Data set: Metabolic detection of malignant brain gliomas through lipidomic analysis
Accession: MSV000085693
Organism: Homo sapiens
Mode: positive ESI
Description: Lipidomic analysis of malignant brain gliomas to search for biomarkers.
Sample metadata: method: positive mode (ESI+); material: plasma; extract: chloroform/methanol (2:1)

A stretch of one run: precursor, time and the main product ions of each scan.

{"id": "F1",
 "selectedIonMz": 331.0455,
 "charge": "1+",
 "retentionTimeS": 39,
 "ms2": [[56.966, 45], [72.961, 6], [109.992, 7], [112.007, 4], [124.007, 4], [125.108, 12], [126.023, 4], [128.002, 5], [142.018, 9], [144.034, 8], [146.013, 6], [155.049, 4], [156.034, 4], [162.008, 4], [164.023, 10], [172.028, 7], [181.065, 11], [183.044, 5], [197.060, 6], [199.039, 4], [199.076, 21], [200.024, 6], [201.055, 8], [213.055, 5], [217.086, 7], [225.055, 57], [231.066, 5], [243.066, 50], [245.045, 4], [251.034, 6], [261.076, 10], [269.045, 28], [287.055, 86], [288.059, 5], [305.066, 28], [331.045, 100]]}

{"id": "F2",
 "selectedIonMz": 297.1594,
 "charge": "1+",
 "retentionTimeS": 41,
 "ms2": [[59.061, 81], [80.949, 34], [82.946, 12], [90.977, 4], [96.922, 9], [112.896, 6], [134.082, 13], [144.064, 9], [154.970, 5], [164.931, 16], [180.904, 100], [202.181, 5], [202.886, 4], [239.106, 30], [260.845, 4], [297.161, 5]]}

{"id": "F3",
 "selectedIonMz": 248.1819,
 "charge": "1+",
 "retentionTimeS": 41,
 "ms2": [[80.949, 4], [126.128, 26], [127.125, 13], [128.135, 25], [129.132, 24], [130.142, 36], [131.139, 28], [248.181, 100]]}

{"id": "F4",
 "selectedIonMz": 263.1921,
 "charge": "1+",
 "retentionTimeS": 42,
 "ms2": [[80.949, 5], [82.946, 5], [127.125, 15], [129.132, 38], [130.142, 31], [131.139, 46], [142.948, 13], [164.930, 100], [245.182, 14], [263.192, 59]]}

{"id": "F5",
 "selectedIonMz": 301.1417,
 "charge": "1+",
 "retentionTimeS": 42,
 "ms2": [[80.949, 14], [82.946, 44], [96.923, 100], [104.993, 8], [136.049, 5], [164.931, 52], [180.905, 4], [186.074, 24], [186.912, 10], [261.088, 5], [301.142, 39]]}

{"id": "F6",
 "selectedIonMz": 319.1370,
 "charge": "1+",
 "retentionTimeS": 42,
 "ms2": [[80.949, 80], [82.946, 100], [90.977, 4], [114.894, 6], [135.003, 11], [136.049, 5], [142.949, 5], [144.064, 13], [154.970, 11], [164.930, 91], [186.913, 4], [198.863, 4], [200.860, 4], [203.054, 10], [210.870, 6], [212.973, 5], [216.085, 4], [244.871, 5], [259.115, 10], [261.131, 8], [301.138, 7]]}

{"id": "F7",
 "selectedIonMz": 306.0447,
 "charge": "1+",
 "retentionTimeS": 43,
 "ms2": [[80.949, 40], [138.907, 6], [142.948, 4], [306.045, 100]]}

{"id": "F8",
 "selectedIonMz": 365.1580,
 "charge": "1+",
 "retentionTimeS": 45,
 "ms2": [[80.949, 61], [82.946, 11], [96.923, 6], [98.920, 3], [112.896, 5], [180.991, 7], [181.095, 5], [186.074, 5], [196.866, 3], [198.863, 5], [206.876, 5], [306.045, 5], [365.157, 100]]}

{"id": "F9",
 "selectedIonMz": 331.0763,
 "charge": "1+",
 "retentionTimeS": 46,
 "ms2": [[80.949, 2], [82.946, 3], [147.053, 21], [148.057, 5], [162.077, 4], [164.931, 3], [184.041, 1], [263.149, 1], [273.035, 2], [288.981, 12], [289.986, 2], [331.076, 100]]}

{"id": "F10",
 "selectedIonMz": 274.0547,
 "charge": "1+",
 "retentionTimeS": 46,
 "ms2": [[61.041, 2], [80.949, 30], [90.977, 2], [126.128, 21], [186.020, 2], [206.876, 2], [274.055, 100]]}

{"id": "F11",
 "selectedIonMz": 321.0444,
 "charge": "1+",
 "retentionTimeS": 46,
 "ms2": [[80.949, 3], [82.946, 3], [90.977, 1], [92.090, 1], [96.923, 1], [134.126, 1], [135.003, 4], [164.930, 1], [178.902, 1], [186.074, 5], [187.058, 1], [232.019, 1], [263.147, 1], [279.039, 5], [280.045, 1], [321.044, 100]]}

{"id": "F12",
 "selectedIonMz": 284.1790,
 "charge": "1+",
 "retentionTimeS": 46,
 "ms2": [[80.949, 100], [90.977, 13], [96.923, 7], [98.920, 7], [115.022, 24], [149.019, 5], [158.964, 5], [243.110, 16], [284.179, 96]]}
